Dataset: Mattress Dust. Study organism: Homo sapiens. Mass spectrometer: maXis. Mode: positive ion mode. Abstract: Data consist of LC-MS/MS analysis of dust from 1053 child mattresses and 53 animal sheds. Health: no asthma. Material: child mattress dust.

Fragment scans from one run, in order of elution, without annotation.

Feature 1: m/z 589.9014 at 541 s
133.085 959; 144.079 759; 166.091 553;
177.111 1000; 188.101 319; 210.118 258;
221.138 395; 289.165 393; 333.188 445;
377.214 397; 419.223 278; 501.334 228

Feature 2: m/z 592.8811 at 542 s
133.087 55; 144.076 58; 166.089 34;
177.112 57; 289.162 39; 333.190 42;
377.213 46; 592.880 1000

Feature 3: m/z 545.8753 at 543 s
117.090 140; 124.081 130; 133.086 1000;
144.076 537; 166.089 344; 177.112 738;
188.102 213; 221.140 210; 285.281 139;
289.161 301; 333.188 642; 334.193 161;
375.201 174; 377.215 450; 421.243 265;
471.323 162; 525.289 163

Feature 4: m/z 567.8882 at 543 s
133.087 840; 144.077 1000; 166.091 467;
177.114 852; 188.101 305; 221.138 459;
289.164 293; 333.190 543; 375.201 311;
377.214 488; 419.227 206; 421.234 251;
457.312 250

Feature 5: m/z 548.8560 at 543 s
133.086 33; 144.076 46; 166.092 17;
177.113 36; 188.102 16; 221.138 32;
289.161 16; 333.186 36; 377.213 38;
378.218 16; 421.242 13; 548.854 1000

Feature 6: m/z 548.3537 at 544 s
133.087 38; 144.076 35; 166.089 24;
177.112 26; 178.115 9; 221.138 14;
289.165 15; 333.187 34; 377.212 23;
413.289 13; 421.244 9; 422.241 10;
481.261 10; 545.342 9; 545.396 11;
546.399 13; 548.353 1000

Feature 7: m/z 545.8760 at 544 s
124.081 129; 133.086 1000; 134.094 188;
144.078 461; 155.102 129; 166.090 471;
177.113 865; 188.102 197; 221.139 212;
289.162 396; 331.170 128; 333.189 352;
377.214 493; 378.218 172; 427.303 119;
435.219 161; 526.282 119

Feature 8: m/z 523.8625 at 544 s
102.069 246; 133.086 804; 144.078 536;
166.089 357; 177.113 1000; 188.105 315;
199.094 148; 221.138 228; 261.129 125;
289.163 224; 333.188 503; 375.196 110;
377.213 448; 391.195 143; 413.285 121;
419.223 222; 421.239 169; 443.294 113;
457.310 111; 463.253 122; 481.261 145

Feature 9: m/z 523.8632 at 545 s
102.069 218; 117.092 157; 131.070 152;
133.086 1000; 144.077 842; 166.092 362;
177.112 698; 188.104 156; 221.138 380;
289.162 236; 331.172 132; 333.189 466;
377.215 489; 378.222 145; 413.284 165;
419.224 141; 421.240 242; 443.304 186;
501.339 160

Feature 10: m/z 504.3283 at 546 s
102.070 15; 117.092 11; 133.086 55;
144.078 41; 166.091 19; 177.112 68;
188.103 12; 217.107 9; 221.138 13;
243.118 12; 289.164 25; 333.188 50;
375.202 17; 377.215 38; 419.225 14;
421.237 12; 427.297 11; 437.224 13;
471.328 9; 481.261 25; 501.326 11;
501.379 10; 501.822 13; 504.327 1000

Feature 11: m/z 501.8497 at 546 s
133.087 979; 134.090 176; 144.078 614;
155.099 136; 166.091 263; 177.112 1000;
188.103 249; 221.137 258; 265.166 171;
289.164 250; 331.169 206; 333.189 745;
375.199 129; 377.215 424; 413.286 192;
419.228 160; 421.240 210; 481.264 312;
482.260 128

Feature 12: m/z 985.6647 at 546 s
133.086 24; 177.111 22; 965.681 12;
981.708 17; 982.721 27; 985.662 1000

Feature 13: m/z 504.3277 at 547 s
133.086 58; 144.076 25; 166.089 40;
177.113 32; 221.138 16; 233.070 10;
289.160 12; 333.189 41; 375.199 14;
377.214 27; 421.243 18; 443.302 15;
463.249 11; 481.263 17; 501.319 12;
501.823 14; 502.322 12; 504.327 1000

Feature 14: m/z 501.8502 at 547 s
102.067 119; 133.087 1000; 144.078 598;
166.088 437; 177.113 944; 178.116 132;
188.102 155; 221.139 238; 265.171 138;
289.159 288; 333.190 622; 376.207 125;
377.215 423; 378.219 181; 419.224 147;
421.241 284; 429.286 128; 443.295 149;
457.309 144; 463.250 152; 481.261 189

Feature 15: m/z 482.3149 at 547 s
102.066 11; 133.086 68; 144.079 30;
166.092 18; 177.113 36; 221.140 17;
289.162 18; 333.186 45; 377.213 37;
421.243 14; 437.232 12; 479.304 25;
479.810 25; 482.315 1000

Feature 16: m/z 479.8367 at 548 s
117.090 123; 133.086 1000; 144.077 381;
166.089 271; 177.112 604; 188.104 140;
221.140 129; 289.161 336; 309.190 93;
331.171 92; 333.188 483; 375.197 167;
377.215 236; 378.219 106; 385.254 95;
419.221 135; 421.238 190; 437.235 151;
443.295 134; 457.318 139; 463.244 143;
471.334 139

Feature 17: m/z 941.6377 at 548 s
133.086 21; 177.112 19; 178.116 8;
937.688 11; 938.681 11; 941.638 1000

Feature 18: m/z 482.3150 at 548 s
117.089 11; 133.088 39; 144.076 45;
166.091 15; 177.112 49; 188.106 20;
221.140 11; 289.163 35; 331.174 11;
333.188 44; 375.204 12; 377.215 16;
378.219 13; 421.240 12; 437.237 15;
457.303 14; 463.251 11; 479.305 14;
479.809 11; 482.314 1000

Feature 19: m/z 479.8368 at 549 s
102.068 153; 133.087 684; 144.078 593;
146.094 117; 166.089 424; 177.113 1000;
221.136 175; 287.147 106; 289.162 186;
331.171 135; 333.190 497; 334.189 119;
375.198 160; 377.215 536; 378.219 142;
413.280 118; 419.227 114; 421.240 205;
443.295 132; 457.312 148; 463.253 161

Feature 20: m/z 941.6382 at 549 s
133.086 23; 134.090 13; 177.113 11;
853.587 13; 921.655 8; 937.689 14;
938.692 15; 941.638 1000

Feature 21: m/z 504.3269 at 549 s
133.085 63; 144.078 55; 166.089 72;
421.241 52; 501.373 82; 504.327 1000

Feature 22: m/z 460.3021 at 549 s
102.069 13; 124.082 19; 133.085 62;
134.090 19; 144.077 24; 166.090 26;
177.112 48; 188.104 18; 289.161 20;
333.186 28; 359.185 15; 377.215 23;
419.221 17; 421.240 15; 437.235 26;
457.351 16; 458.305 13; 460.301 1000

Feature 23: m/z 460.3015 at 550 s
124.085 22; 133.087 82; 144.077 51;
166.091 43; 177.113 67; 289.158 22;
333.187 36; 377.214 42; 393.204 19;
419.222 17; 427.298 20; 437.235 48;
457.294 47; 457.790 18; 460.300 1000

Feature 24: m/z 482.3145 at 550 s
144.078 40; 177.114 56; 289.157 43;
377.215 43; 479.297 41; 482.314 1000

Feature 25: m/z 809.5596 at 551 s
133.087 15; 809.560 1000

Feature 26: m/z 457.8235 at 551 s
133.086 727; 144.077 1000; 155.098 224;
166.092 476; 177.113 698; 221.142 268;
289.162 287; 333.190 326; 352.357 598;
375.197 198; 377.212 534; 421.242 224;
437.239 646

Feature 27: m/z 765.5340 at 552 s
765.534 1000

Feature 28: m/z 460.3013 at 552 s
133.085 85; 177.111 162; 333.187 79;
377.210 64; 460.301 1000

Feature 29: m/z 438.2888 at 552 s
133.083 79; 144.076 72; 333.187 37;
435.781 65; 438.288 1000

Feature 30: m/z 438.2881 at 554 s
191.181 112; 203.183 106; 438.287 1000

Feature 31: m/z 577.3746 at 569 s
133.085 41; 144.077 50; 166.089 38;
177.112 39; 333.189 32; 501.376 60;
577.372 1000

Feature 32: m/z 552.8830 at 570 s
102.067 278; 133.087 587; 144.078 448;
166.091 481; 177.112 501; 188.109 280;
333.183 313; 377.230 293; 421.237 201;
550.626 1000

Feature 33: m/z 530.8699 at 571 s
133.086 1000; 144.075 854; 166.090 471;
177.113 909; 178.116 237; 188.104 571;
221.139 400; 289.160 256; 333.185 452;
375.196 300; 377.216 230; 413.291 220;
419.221 258; 421.246 241; 525.284 355

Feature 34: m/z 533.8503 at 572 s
102.068 28; 124.085 30; 133.086 106;
166.091 36; 177.115 47; 333.183 32;
377.213 44; 525.281 40; 533.848 1000

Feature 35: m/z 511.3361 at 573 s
133.088 90; 144.078 60; 166.091 28;
177.114 53; 221.139 27; 289.164 18;
333.189 30; 377.213 44; 419.230 20;
457.318 14; 481.260 14; 508.324 18;
511.335 1000

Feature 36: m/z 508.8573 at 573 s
124.079 168; 133.086 1000; 134.091 221;
144.076 620; 166.088 520; 177.113 951;
178.117 276; 188.104 289; 221.139 637;
289.160 458; 331.170 176; 333.189 480;
334.192 224; 377.212 449; 419.231 258;
421.244 269; 457.309 306; 481.267 342

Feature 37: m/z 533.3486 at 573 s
133.087 39; 144.076 82; 166.089 39;
177.112 57; 333.191 44; 525.284 35;
533.347 1000

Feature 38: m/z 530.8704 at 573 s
133.088 1000; 134.088 312; 144.076 642;
166.091 441; 177.112 563; 333.192 280;
471.329 259; 525.286 471

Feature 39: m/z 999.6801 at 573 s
133.086 33; 177.107 17; 178.114 14;
995.729 31; 996.723 21; 997.721 20;
999.680 1000

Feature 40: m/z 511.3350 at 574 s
97.100 14; 133.087 53; 144.077 59;
166.090 35; 177.112 65; 188.105 15;
289.162 24; 333.191 42; 349.190 15;
377.213 35; 378.218 27; 481.261 17;
507.289 16; 508.823 15; 511.335 1000

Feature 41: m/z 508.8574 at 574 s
124.085 246; 133.086 1000; 144.076 721;
166.090 255; 177.111 785; 188.104 438;
211.237 265; 221.137 358; 333.191 740;
377.216 590; 427.313 262; 457.303 276

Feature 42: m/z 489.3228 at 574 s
133.087 40; 144.078 25; 166.090 19;
177.112 54; 221.138 18; 289.167 20;
333.190 46; 377.213 42; 419.225 15;
421.241 20; 481.257 18; 482.263 16;
487.322 13; 489.320 1000

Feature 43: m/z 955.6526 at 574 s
133.087 16; 177.113 16; 867.613 10;
951.699 21; 952.705 16; 955.652 1000

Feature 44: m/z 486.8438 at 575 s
102.068 206; 133.087 954; 134.090 267;
144.077 710; 146.091 166; 166.090 283;
177.112 1000; 188.103 206; 221.141 267;
289.161 310; 333.191 286; 377.216 409;
413.288 162; 421.239 285; 437.237 135;
481.257 541; 482.265 129

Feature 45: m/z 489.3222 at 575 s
133.086 74; 144.077 29; 166.091 26;
177.111 52; 221.138 25; 287.150 17;
289.161 17; 331.173 17; 333.189 44;
334.192 15; 375.201 16; 377.214 50;
421.244 32; 463.253 18; 481.263 35;
482.269 14; 486.314 15; 489.322 1000

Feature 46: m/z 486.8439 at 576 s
133.087 1000; 144.077 594; 166.093 290;
177.112 496; 178.113 123; 188.098 162;
221.140 268; 289.158 241; 333.188 355;
375.197 121; 377.215 356; 427.300 131;
437.232 165; 471.327 122; 481.257 427;
482.266 169; 485.340 180

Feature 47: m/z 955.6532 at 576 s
133.086 34; 177.110 17; 221.141 13;
867.593 14; 951.701 14; 952.706 14;
955.653 1000

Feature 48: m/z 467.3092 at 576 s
133.087 52; 177.113 39; 289.165 23;
333.191 32; 377.216 31; 437.231 24;
467.307 1000

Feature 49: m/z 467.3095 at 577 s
133.085 62; 144.077 44; 166.090 28;
177.113 48; 289.167 40; 331.176 21;
333.184 42; 377.214 51; 419.219 30;
437.235 40; 467.309 1000

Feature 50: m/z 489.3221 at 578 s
133.087 52; 481.267 65; 489.321 1000

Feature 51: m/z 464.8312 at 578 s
133.086 1000; 144.079 482; 166.089 211;
177.114 460; 188.104 211; 221.139 227;
309.278 218; 333.185 283; 377.214 440;
437.234 321
